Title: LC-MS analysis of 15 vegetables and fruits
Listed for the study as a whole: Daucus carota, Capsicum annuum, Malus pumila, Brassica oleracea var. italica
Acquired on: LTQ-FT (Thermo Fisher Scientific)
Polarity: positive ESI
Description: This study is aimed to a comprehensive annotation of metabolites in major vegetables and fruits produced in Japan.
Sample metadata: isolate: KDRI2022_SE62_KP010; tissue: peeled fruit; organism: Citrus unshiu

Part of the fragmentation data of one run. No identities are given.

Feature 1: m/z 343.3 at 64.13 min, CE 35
325.2 999

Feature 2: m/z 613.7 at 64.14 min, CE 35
309.1 309
355.4 264
418.9 318
467.3 331
481.5 311
525.5 256
533.5 740
539.3 278
570.5 261
585.4 237
590.7 284
594.1 389
595.6 999
604.3 343

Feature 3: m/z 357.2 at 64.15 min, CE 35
315.8 46
321.3 54
339.2 999

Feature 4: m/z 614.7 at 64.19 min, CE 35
296.2 506
375.3 329
479.3 300
486.2 306
533.2 298
540.3 441
553.4 287
570.7 447
579.1 303
591.8 715
596.3 851
597.2 999
605.5 838
613.1 306

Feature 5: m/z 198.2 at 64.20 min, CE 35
68.9 426
80.9 494
82.9 882
92.9 364
94.9 358
96.8 999
100.0 261
107.0 573
110.9 381
114.0 215
121.0 419
128.0 275
152.0 303
180.1 483

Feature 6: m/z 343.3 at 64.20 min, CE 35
307.2 44
325.2 999

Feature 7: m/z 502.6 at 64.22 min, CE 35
297.0 211
369.2 189
371.3 194
373.0 153
396.5 164
397.5 232
399.2 186
402.9 169
434.1 254
439.2 253
457.5 449
467.4 159
484.1 539
485.3 999

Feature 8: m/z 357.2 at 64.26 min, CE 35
321.2 136
339.3 999

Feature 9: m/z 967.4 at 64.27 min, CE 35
688.3 912
740.7 709
909.6 221
923.6 407
939.8 999

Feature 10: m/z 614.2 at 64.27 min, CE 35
198.9 204
298.0 257
365.3 261
451.2 212
510.2 311
533.3 420
535.1 255
553.5 287
555.3 276
568.4 509
572.5 302
595.4 287
596.3 999
597.3 345

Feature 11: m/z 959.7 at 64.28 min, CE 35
675.5 99
697.0 540
741.0 153
829.3 100
864.1 643
871.5 310
877.3 294
896.0 270
897.6 108
910.0 153
916.9 999
923.9 963
959.8 522

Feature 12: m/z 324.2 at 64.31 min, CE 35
268.2 999

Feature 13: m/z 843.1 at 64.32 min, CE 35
289.3 290
377.3 290
416.4 474
489.4 420
638.5 317
643.8 533
650.4 601
684.3 284
749.5 999
785.9 374
798.1 337
824.6 273
825.3 587
829.0 466

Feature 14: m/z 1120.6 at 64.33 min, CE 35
449.4 444
665.9 528
877.7 768
990.2 999
1044.2 380
1074.0 398
1088.7 711
1102.0 787

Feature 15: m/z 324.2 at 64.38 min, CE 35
268.1 999

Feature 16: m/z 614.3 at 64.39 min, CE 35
283.5 278
337.5 270
423.2 346
442.2 766
452.3 290
515.0 278
518.3 469
523.2 307
534.6 269
554.5 431
568.1 327
595.8 999
596.6 466
597.5 491

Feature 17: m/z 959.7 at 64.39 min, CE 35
374.0 104
414.2 83
651.1 397
653.3 317
667.4 999
681.3 188
815.4 278
941.8 336

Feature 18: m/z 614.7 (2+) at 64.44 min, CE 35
193.1 439
316.3 859
318.6 155
353.2 371
416.2 264
437.1 229
457.5 158
497.7 182
539.1 195
568.7 386
570.4 172
578.3 193
596.2 999
597.2 343

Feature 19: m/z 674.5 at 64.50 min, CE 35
298.3 65
316.2 999
425.2 54
585.4 71
590.4 51
594.7 82
610.3 54
656.2 137
657.0 66

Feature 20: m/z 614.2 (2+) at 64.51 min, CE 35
297.2 431
298.4 430
311.0 345
316.5 309
382.9 301
523.6 999
554.0 420
568.6 493
575.3 499
577.9 340
586.4 334
596.5 920
597.4 582
605.6 421

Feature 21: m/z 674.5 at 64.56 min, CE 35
280.5 45
298.2 114
316.3 999
587.3 115
603.4 77
642.5 69
653.8 62
656.4 150
657.5 179

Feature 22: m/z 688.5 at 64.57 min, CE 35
280.3 51
316.3 999
383.7 63
679.9 43

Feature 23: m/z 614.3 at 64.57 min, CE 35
282.9 213
316.4 388
367.2 334
384.3 405
445.6 231
452.1 220
460.2 199
523.9 999
526.0 398
555.6 607
572.7 227
577.4 231
582.2 260
596.3 912

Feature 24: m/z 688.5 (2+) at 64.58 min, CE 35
298.5 44
316.3 999
384.1 62
671.7 43
672.4 69
730.7 142

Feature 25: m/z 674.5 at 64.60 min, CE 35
298.5 161
316.3 999
317.3 52
408.4 101
503.7 44
544.5 121
578.1 48
597.3 76
599.3 47
638.4 153
656.3 115
657.3 86
659.6 57
664.9 57

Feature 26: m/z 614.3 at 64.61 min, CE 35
254.3 194
316.3 999
339.2 260
391.1 194
426.2 260
524.2 199
526.3 500
570.2 239
572.3 368
574.3 195
586.0 491
595.6 642
596.4 652
597.2 287

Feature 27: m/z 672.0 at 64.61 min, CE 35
316.4 190
338.4 143
381.2 284
419.0 133
467.6 207
516.0 130
567.5 367
608.3 185
625.5 258
639.4 284
641.0 490
651.3 176
653.5 999
654.5 248

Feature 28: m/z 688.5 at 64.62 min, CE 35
298.4 47
316.3 999
424.0 49
610.0 66
644.9 96
651.0 71
652.0 66
670.0 104
670.7 102

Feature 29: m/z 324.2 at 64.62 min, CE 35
268.1 999

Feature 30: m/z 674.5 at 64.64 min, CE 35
277.2 72
316.4 999
359.4 68
369.1 114
516.7 86
527.4 104
578.0 211
600.1 70
617.4 95
625.8 69
631.1 130
652.4 112
655.7 134
656.5 142

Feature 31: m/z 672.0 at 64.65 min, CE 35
317.2 529
320.1 270
327.2 230
329.4 190
400.3 252
483.4 279
558.6 256
604.2 275
618.5 345
635.9 262
640.0 285
649.2 193
653.5 999
654.3 217

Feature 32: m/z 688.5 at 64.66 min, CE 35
280.5 82
298.4 47
316.2 999
317.1 47
365.3 45
481.1 48
539.6 50
597.5 73
653.1 45
661.0 43
669.9 61

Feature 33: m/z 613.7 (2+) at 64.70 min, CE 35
323.8 619
349.6 971
458.4 557
494.4 557
533.8 703
547.7 953
568.2 645
572.9 664
576.1 532
578.7 985
581.6 494
586.1 565
595.5 999
676.8 806

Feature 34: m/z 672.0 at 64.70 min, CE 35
251.2 580
316.2 828
338.4 338
356.2 500
501.3 906
523.0 394
554.8 581
583.5 557
597.7 720
625.2 892
635.3 411
639.8 999
641.6 433
653.6 969

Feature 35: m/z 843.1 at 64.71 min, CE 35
316.2 829
389.0 260
596.4 143
622.5 161
629.3 208
649.9 142
754.2 999
769.4 137
796.2 161
805.0 249
805.8 255
815.1 229
821.0 169
823.9 136

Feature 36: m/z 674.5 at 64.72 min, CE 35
213.1 139
281.2 178
316.3 999
331.3 157
430.4 155
441.9 128
481.7 171
511.0 234
614.2 305
628.1 270
633.6 114
637.4 115
652.5 380
656.3 752

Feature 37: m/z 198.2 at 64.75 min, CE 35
68.8 465
80.9 396
82.8 999
86.0 248
92.9 457
94.9 414
97.0 920
99.9 305
107.0 653
111.0 435
114.0 352
120.9 581
128.1 271
180.1 518

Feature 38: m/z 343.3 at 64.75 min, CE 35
325.2 999

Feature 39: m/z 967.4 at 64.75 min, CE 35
316.4 283
597.4 534
686.5 91
702.5 87
823.7 273
894.0 318
923.7 106
930.8 76
948.3 458
949.5 435
950.3 127
967.6 999

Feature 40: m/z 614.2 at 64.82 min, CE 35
226.1 178
237.2 274
323.2 187
425.3 174
455.5 196
465.4 201
511.6 437
527.5 246
534.4 234
566.6 246
568.1 199
595.7 999
596.5 621
604.7 279

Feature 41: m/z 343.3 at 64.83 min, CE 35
307.3 45
325.3 999

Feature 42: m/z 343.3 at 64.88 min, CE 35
307.2 41
325.2 999

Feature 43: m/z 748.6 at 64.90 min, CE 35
316.4 180
388.3 242
537.1 192
616.6 383
643.9 160
657.5 323
695.3 232
700.8 122
702.0 414
712.2 276
716.5 238
722.7 224
730.3 999
739.7 298

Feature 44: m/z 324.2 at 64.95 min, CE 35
268.1 999

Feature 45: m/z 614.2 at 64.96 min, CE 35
251.3 907
276.1 515
328.1 502
370.3 643
399.1 801
410.2 569
438.1 596
451.3 396
532.5 603
539.8 588
569.5 873
577.5 404
592.4 943
596.3 999

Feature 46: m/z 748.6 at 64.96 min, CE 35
316.6 602
406.0 999
559.4 273
653.0 383
672.0 506
673.7 360
684.8 699
701.7 337
712.3 435
714.2 328
721.1 642
729.9 946
731.2 686
739.5 503

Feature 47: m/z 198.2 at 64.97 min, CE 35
68.9 487
80.9 373
82.9 829
85.9 201
92.9 335
94.8 483
96.9 999
100.0 359
106.9 559
110.9 310
114.0 311
121.0 468
128.0 205
180.1 538

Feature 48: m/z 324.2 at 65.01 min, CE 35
268.1 999

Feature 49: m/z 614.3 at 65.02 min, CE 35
293.4 337
307.2 490
393.5 736
437.4 405
454.5 341
493.6 364
516.3 397
526.8 603
570.6 817
572.9 593
585.6 999
593.6 871
596.0 884
596.7 406

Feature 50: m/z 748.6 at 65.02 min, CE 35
316.5 933
426.1 372
468.4 413
499.5 335
507.0 312
588.6 498
643.4 335
654.1 841
698.9 675
700.3 448
702.5 460
710.3 817
730.6 999
731.3 772

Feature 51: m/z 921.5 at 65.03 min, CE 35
341.3 340
377.3 111
400.0 83
445.2 77
613.3 258
657.9 244
677.8 129
749.0 204
790.2 999
795.4 71
806.9 117
825.0 600
835.8 721
877.5 122

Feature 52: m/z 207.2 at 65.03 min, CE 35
89.0 216
133.0 499
145.0 344
147.0 85
151.0 999
161.0 123
163.2 47
165.0 129
166.0 79
175.0 73
179.1 155
189.1 378

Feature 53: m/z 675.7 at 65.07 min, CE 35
357.1 300
369.3 341
395.1 377
405.3 353
495.5 345
503.8 375
530.5 387
531.5 363
537.7 277
576.5 584
627.7 284
657.2 999
666.5 340
667.4 453

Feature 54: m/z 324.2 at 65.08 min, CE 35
268.2 999

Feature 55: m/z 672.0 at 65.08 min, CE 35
329.1 586
365.1 896
382.3 637
441.4 656
478.9 823
508.3 639
513.2 833
582.5 663
611.4 891
625.1 999
636.4 737
653.1 800
654.4 740
662.9 964

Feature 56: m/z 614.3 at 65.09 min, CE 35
209.1 319
311.4 259
312.1 267
329.2 361
345.2 324
370.1 436
395.4 423
484.3 244
498.2 265
509.7 702
567.6 280
586.0 454
590.5 393
595.6 999

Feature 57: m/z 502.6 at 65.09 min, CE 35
255.1 393
280.8 348
303.3 600
312.0 297
314.4 620
357.0 763
358.3 445
374.4 326
457.5 575
484.2 999
485.3 456
488.9 630
493.3 973
494.3 508

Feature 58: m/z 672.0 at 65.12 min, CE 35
311.2 205
369.1 260
388.2 217
498.6 205
503.4 252
523.5 383
532.6 203
590.2 222
608.1 214
611.3 309
625.1 272
636.7 216
653.2 999
662.9 366

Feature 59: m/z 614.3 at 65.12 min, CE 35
183.2 372
265.1 359
283.1 712
410.2 784
442.4 776
448.6 463
459.1 370
509.9 396
524.4 699
555.3 536
565.3 830
594.2 999
595.6 406
597.6 897

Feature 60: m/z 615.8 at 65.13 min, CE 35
307.3 535
308.2 296
367.4 418
398.2 280
439.6 396
440.9 397
534.4 512
539.7 335
541.6 436
553.6 311
557.5 323
579.5 486
597.4 999
598.7 578

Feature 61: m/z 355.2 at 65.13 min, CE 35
267.1 49
313.8 278
319.3 53
331.6 55
337.2 999

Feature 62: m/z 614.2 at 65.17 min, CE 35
311.3 115
323.9 148
390.6 241
436.2 134
499.2 249
511.3 121
518.2 140
533.4 172
552.5 123
563.7 235
590.1 167
596.1 999
597.4 347
600.2 141

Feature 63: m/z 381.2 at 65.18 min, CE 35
209.1 44
267.2 40
293.1 56
308.5 58
321.2 53
323.2 49
333.0 53
345.2 44
353.2 60
363.3 999
364.4 43

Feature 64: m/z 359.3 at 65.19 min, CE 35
251.1 72
270.3 45
271.0 95
301.0 43
313.3 63
315.5 115
323.3 198
326.0 198
330.9 60
341.1 999
342.1 85
344.2 183
345.2 84
349.9 40

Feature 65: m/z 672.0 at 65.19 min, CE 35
370.3 176
435.0 761
532.5 194
541.1 282
555.8 278
559.2 224
567.3 393
588.8 237
597.5 260
611.7 247
613.3 173
625.7 190
648.1 264
653.3 999

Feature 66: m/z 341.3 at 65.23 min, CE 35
325.2 999

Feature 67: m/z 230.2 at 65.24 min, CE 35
85.9 155
166.1 65
182.0 117
184.0 88
194.0 265
202.1 163
212.1 999

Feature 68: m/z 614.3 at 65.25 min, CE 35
211.0 117
276.1 168
332.8 113
533.6 127
554.3 245
556.4 290
572.9 136
575.7 114
577.8 125
584.0 154
592.7 156
595.6 708
596.3 999
605.7 123

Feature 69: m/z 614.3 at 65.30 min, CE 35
213.2 202
295.6 350
323.2 430
371.6 302
384.4 214
391.2 199
486.9 219
519.3 196
538.6 504
568.2 264
581.6 220
590.9 500
595.8 999
597.0 723

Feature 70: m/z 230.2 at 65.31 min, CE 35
85.9 131
166.0 65
182.0 140
184.1 106
194.0 204
201.9 168
212.1 999

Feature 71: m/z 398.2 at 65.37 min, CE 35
257.2 448
379.4 294
380.3 999

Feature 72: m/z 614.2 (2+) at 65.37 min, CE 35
294.6 517
309.4 498
353.4 407
367.3 519
425.4 714
452.4 943
483.2 471
499.3 516
500.2 405
554.3 398
555.4 619
596.4 999
604.6 747
773.0 435

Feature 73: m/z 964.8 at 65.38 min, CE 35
368.3 288
418.6 93
579.6 61
609.5 487
690.2 197
750.5 108
821.5 67
846.2 376
847.8 363
946.3 999

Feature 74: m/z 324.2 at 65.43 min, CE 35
268.2 999

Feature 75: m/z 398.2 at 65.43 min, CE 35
257.2 554
277.3 53
379.4 211
380.3 999

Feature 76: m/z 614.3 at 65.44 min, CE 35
280.3 210
291.7 188
380.3 301
485.1 258
500.2 132
526.7 191
528.2 135
554.5 218
560.5 232
561.6 210
577.9 224
595.9 999
597.1 447
614.6 207

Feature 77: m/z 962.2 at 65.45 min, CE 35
631.4 912
736.2 412
813.8 242
815.2 357
867.0 790
869.4 427
888.7 123
904.1 411
917.1 632
943.5 742
944.6 649
945.6 999
962.2 512

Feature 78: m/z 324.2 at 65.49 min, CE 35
268.1 999

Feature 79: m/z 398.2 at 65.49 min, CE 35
257.3 392
276.4 44
277.4 74
362.5 46
379.4 308
380.2 999

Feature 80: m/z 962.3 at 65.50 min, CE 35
423.1 98
536.2 96
539.0 213
591.6 82
619.3 272
655.1 114
659.4 128
673.0 96
714.5 151
745.4 121
820.9 109
900.3 999
906.4 675
943.3 285

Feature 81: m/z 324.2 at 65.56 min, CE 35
268.1 999

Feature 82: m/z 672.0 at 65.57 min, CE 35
367.3 174
474.1 320
497.0 228
509.5 206
511.5 164
576.0 287
583.7 170
596.3 176
612.4 225
625.3 410
630.8 194
653.2 999
654.2 371
664.0 354

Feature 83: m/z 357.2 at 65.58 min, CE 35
321.2 66
339.3 999

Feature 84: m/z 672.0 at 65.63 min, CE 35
299.3 776
301.3 434
365.2 613
409.4 480
483.3 499
541.3 451
551.0 579
581.2 595
612.7 573
615.4 849
627.9 479
643.4 686
653.3 999
654.2 645

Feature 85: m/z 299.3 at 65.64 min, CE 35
281.2 90
282.3 999

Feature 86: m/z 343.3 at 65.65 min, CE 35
240.2 999
324.7 57
325.3 736

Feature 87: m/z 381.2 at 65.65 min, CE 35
195.2 47
251.2 65
262.4 52
277.2 47
281.1 43
293.1 51
321.2 70
323.3 77
335.2 49
363.2 999

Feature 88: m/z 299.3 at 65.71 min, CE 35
281.2 72
282.3 999

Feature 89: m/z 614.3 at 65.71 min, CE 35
283.1 276
295.3 315
304.3 228
344.7 391
349.4 241
409.1 228
466.4 361
486.2 258
490.9 326
555.3 246
568.0 339
570.3 999
595.5 989
596.8 662

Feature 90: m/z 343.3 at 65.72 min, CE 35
240.2 999
325.2 645

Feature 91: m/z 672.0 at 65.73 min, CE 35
277.2 153
299.4 208
377.4 176
507.6 140
541.3 214
559.2 254
582.3 465
583.3 195
588.0 196
611.7 437
625.3 243
628.3 184
652.1 304
653.4 999
